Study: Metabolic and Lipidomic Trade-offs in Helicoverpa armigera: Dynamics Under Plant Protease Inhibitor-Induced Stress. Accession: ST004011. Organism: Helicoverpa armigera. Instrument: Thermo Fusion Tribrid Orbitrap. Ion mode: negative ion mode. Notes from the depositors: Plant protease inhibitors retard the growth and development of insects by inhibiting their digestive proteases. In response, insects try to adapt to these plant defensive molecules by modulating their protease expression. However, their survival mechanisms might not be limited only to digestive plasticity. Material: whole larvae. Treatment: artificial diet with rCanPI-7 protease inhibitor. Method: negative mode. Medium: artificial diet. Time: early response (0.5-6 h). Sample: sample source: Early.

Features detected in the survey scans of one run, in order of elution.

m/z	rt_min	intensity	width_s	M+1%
885.5676	11.61	7.1e4	18	-
607.5312	11.61	4.1e4	20	-
815.5644	11.61	2.4e4	25	-
651.5006	11.61	1.5e4	12	-
566.5163	11.61	1.2e4	13	-
894.4896	11.61	1.2e4	12	-
310.1744	11.61	1.0e4	20	-
717.5553	11.64	7.7e4	16	-
605.4793	11.64	6.2e4	12	42
696.4886	11.64	5.2e4	9	43
742.6039	11.64	4.4e4	16	-
411.3848	11.64	3.9e4	21	-
664.4182	11.64	2.2e4	9	-
742.6257	11.64	1.9e4	9	-
627.5312	11.64	1.2e4	14	-
629.5136	11.64	1.0e4	18	-
802.6054	11.67	8.6e4	11	30
836.5430	11.67	7.9e4	16	-
602.4929	11.67	5.7e4	7	37
651.4773	11.67	4.2e4	9	-
826.5041	11.67	3.6e4	16	73
678.4966	11.67	3.4e4	7	-
676.5209	11.67	2.7e4	12	-
661.5052	11.67	2.5e4	12	55
742.6164	11.67	2.3e4	11	-
762.5661	11.67	2.3e4	7	-
764.5588	11.67	2.0e4	21	-
863.5229	11.67	2.0e4	11	-
590.4934	11.67	2.0e4	20	-
621.5215	11.67	1.9e4	16	-
726.5820	11.67	1.9e4	12	-
660.5357	11.67	1.9e4	11	-
830.6875	11.67	1.4e4	18	-
768.5979	11.67	1.3e4	7	-
622.5265	11.67	1.3e4	12	-
904.5299	11.67	1.3e4	14	-
221.1548	11.67	1.0e4	11	-
601.5167	11.70	7.0e4	7	-
800.5012	11.70	6.8e4	14	45
946.5019	11.70	6.2e4	14	50
